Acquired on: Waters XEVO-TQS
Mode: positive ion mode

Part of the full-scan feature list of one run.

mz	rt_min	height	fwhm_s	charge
714.342	3.43	1.1e8	53	-
714.278	3.43	5.4e7	29	-
716.646	3.43	4.7e7	24	-
716.838	3.43	4.1e7	19	-
717.030	3.43	3.8e7	13	-
393.265	3.43	3.5e7	8	-
393.137	3.43	3.4e7	13	-
715.558	3.45	1.3e8	57	-
716.070	3.45	1.3e8	51	-
716.198	3.45	1.2e8	49	-
716.262	3.45	1.1e8	49	-
716.326	3.45	9.2e7	48	-
716.390	3.45	8.3e7	37	-
716.454	3.45	6.2e7	46	-
716.518	3.45	5.3e7	29	-
716.582	3.45	5.2e7	29	-
716.710	3.45	4.6e7	19	-
717.094	3.45	3.7e7	13	-
832.626	3.45	3.3e7	17	-
716.774	3.47	4.3e7	19	-
716.966	3.47	4.0e7	14	-
717.158	3.47	3.6e7	10	-
832.562	3.47	3.2e7	10	-
760.299	3.47	2.9e7	9	-
714.406	3.48	1.3e8	180	-
737.705	3.58	4.5e7	37	-
733.928	3.60	4.5e7	30	-
831.986	3.60	3.9e7	125	-
409.205	3.62	3.9e7	8	-
409.269	3.62	3.6e7	6	-
738.089	3.64	4.6e7	38	-
733.992	3.64	4.1e7	31	-
737.065	3.64	3.9e7	26	-
409.141	3.66	3.3e7	10	-
712.614	3.66	3.1e7	14	-
736.873	3.67	3.9e7	21	-
760.107	3.67	3.8e7	123	-
760.043	3.69	4.2e7	151	-
759.211	3.69	4.1e7	158	-
759.403	3.69	3.8e7	99	-
737.577	3.71	4.2e7	29	-
737.769	3.73	4.6e7	38	-
737.961	3.73	4.5e7	38	-
738.217	3.73	4.2e7	23	-
736.937	3.73	4.1e7	23	-
734.056	3.73	4.0e7	22	-
736.809	3.73	3.9e7	27	-
736.680	3.73	3.7e7	18	-
736.745	3.73	3.7e7	21	-
737.129	3.73	3.5e7	17	-
487.493	3.75	3.2e7	6	-
737.833	3.81	4.7e7	32	-
738.153	3.81	4.2e7	30	-
737.001	3.81	3.6e7	22	-
737.449	3.81	3.6e7	21	-
738.025	3.83	4.5e7	39	-
737.897	3.83	4.5e7	40	-
737.641	3.83	4.3e7	27	-
737.513	3.83	3.9e7	25	-
686.371	3.96	3.7e7	97	-
515.786	3.98	4.0e7	40	-
759.403	3.98	3.7e7	11	-
712.550	4.02	4.5e7	62	-
714.278	4.02	3.5e7	14	-
751.978	4.02	3.5e7	10	-
327.330	4.04	5.2e7	347	-
459.711	4.04	3.9e7	43	-
327.394	4.04	3.9e7	40	-
694.564	4.04	3.8e7	46	-
694.628	4.04	3.6e7	19	-
712.486	4.06	5.2e7	271	-
694.500	4.06	4.6e7	105	-
832.050	4.06	3.7e7	113	-
457.727	4.09	4.0e7	10	-
759.531	4.11	4.0e7	145	-
751.658	4.11	3.7e7	13	-
699.300	4.13	3.8e7	10	-
759.467	4.19	4.1e7	138	-
751.850	4.21	3.8e7	16	-
699.236	4.26	3.8e7	15	-
831.922	4.28	3.4e7	15	-
733.672	4.34	4.9e7	39	-
733.736	4.34	4.9e7	40	-
733.608	4.34	4.7e7	43	-
733.992	4.34	4.0e7	29	-
734.056	4.34	3.9e7	13	-
305.628	4.34	3.9e7	30	-
362.602	4.40	4.4e7	67	-
487.621	4.40	3.8e7	33	-
757.483	4.42	4.1e7	175	-
612.313	4.47	4.0e7	29	-
733.544	4.49	5.0e7	61	-
353.192	4.51	5.9e7	72	-
353.000	4.51	5.8e7	81	-
353.320	4.51	5.3e7	65	-
733.864	4.51	4.6e7	38	-
733.800	4.51	4.5e7	42	-
353.128	4.53	5.7e7	83	-
352.936	4.53	5.7e7	85	-
352.808	4.53	5.1e7	73	-
352.680	4.53	4.7e7	38	-
353.384	4.53	4.6e7	48	-
353.448	4.53	3.9e7	14	-
759.659	4.55	4.1e7	162	-
352.744	4.61	5.0e7	47	-
352.872	4.63	5.3e7	66	-
353.256	4.65	5.5e7	65	-
759.787	4.68	4.0e7	174	-
759.403	4.68	4.0e7	11	-
694.500	4.70	4.2e7	16	-
733.928	4.72	4.3e7	37	-
487.557	4.74	4.7e7	72	-
759.915	4.74	4.3e7	168	-
353.064	4.76	5.7e7	74	-
759.531	4.78	4.1e7	13	-
760.043	4.89	3.7e7	7	-
700.132	4.91	4.7e7	26	-
733.672	4.97	4.0e7	11	-
751.018	4.99	1.3e8	193	-
699.364	4.99	7.1e7	69	-
699.684	4.99	5.4e7	37	-
759.979	4.99	4.2e7	193	-
750.890	5.03	1.3e8	196	-
750.762	5.03	1.3e8	186	-
698.980	5.03	1.2e8	62	-
699.044	5.03	1.1e8	63	-
698.724	5.03	1.1e8	62	-
699.236	5.03	9.2e7	61	-
699.300	5.03	8.0e7	65	-
699.748	5.03	5.3e7	40	-
699.940	5.03	5.2e7	34	-
733.608	5.03	4.4e7	8	-
699.172	5.05	9.9e7	62	-
699.812	5.06	5.0e7	35	-
699.428	5.08	6.3e7	62	-
698.788	5.10	1.1e8	61	-
699.108	5.10	1.1e8	63	-
699.556	5.10	5.8e7	47	-
699.620	5.10	5.7e7	40	-
698.404	5.12	5.9e7	42	-
698.916	5.14	1.1e8	63	-
515.786	5.14	4.2e7	11	-
750.890	5.16	1.3e8	196	-
750.954	5.16	1.3e8	192	-
751.018	5.16	1.3e8	193	-
751.082	5.16	1.3e8	186	-
698.532	5.16	9.0e7	64	-
698.468	5.16	7.7e7	64	-
487.557	5.16	3.9e7	14	-
700.004	5.18	4.9e7	33	-
700.068	5.18	4.8e7	34	-
750.826	5.20	1.3e8	192	-
750.762	5.20	1.3e8	186	-
751.146	5.20	1.3e8	186	-
750.698	5.20	1.3e8	185	-
750.634	5.20	1.3e8	168	-
698.852	5.24	1.1e8	66	-
699.492	5.24	6.1e7	53	-
698.660	5.25	1.0e8	62	-
751.210	5.27	1.3e8	166	-
698.596	5.27	9.9e7	62	-
699.876	5.27	5.3e7	38	-
694.500	5.27	5.0e7	131	-
700.196	5.27	4.4e7	8	-
751.018	5.33	1.3e8	193	-
750.698	5.33	1.3e8	185	-
751.146	5.33	1.3e8	186	-
750.634	5.33	1.3e8	168	-
750.570	5.37	1.3e8	155	-
751.210	5.37	1.3e8	166	-
752.810	5.37	4.8e7	56	-
751.274	5.45	1.3e8	153	-
737.769	5.45	4.1e7	15	-
751.338	5.54	1.3e8	133	-
831.858	5.54	3.7e7	19	-
750.506	5.60	1.3e8	136	-
751.850	5.60	1.3e8	101	-
751.786	5.60	1.3e8	102	-
752.234	5.60	1.2e8	82	-
752.490	5.60	6.3e7	88	-
752.618	5.60	5.5e7	57	-
752.874	5.60	4.6e7	42	-
752.938	5.60	4.5e7	43	-
515.786	5.60	4.0e7	121	-
736.617	5.60	4.0e7	43	-
751.402	5.62	1.3e8	112	-
751.594	5.62	1.3e8	102	-
751.658	5.62	1.3e8	101	-
751.914	5.62	1.3e8	102	-
752.042	5.62	1.3e8	91	-
752.170	5.62	1.2e8	90	-
752.298	5.62	1.0e8	91	-
752.362	5.62	9.0e7	91	-
750.378	5.62	8.5e7	86	-
752.426	5.62	7.5e7	96	-
752.554	5.62	5.4e7	75	-
752.746	5.62	4.9e7	58	-
753.002	5.62	4.3e7	34	-
752.106	5.64	1.3e8	93	-
752.682	5.64	5.4e7	61	-
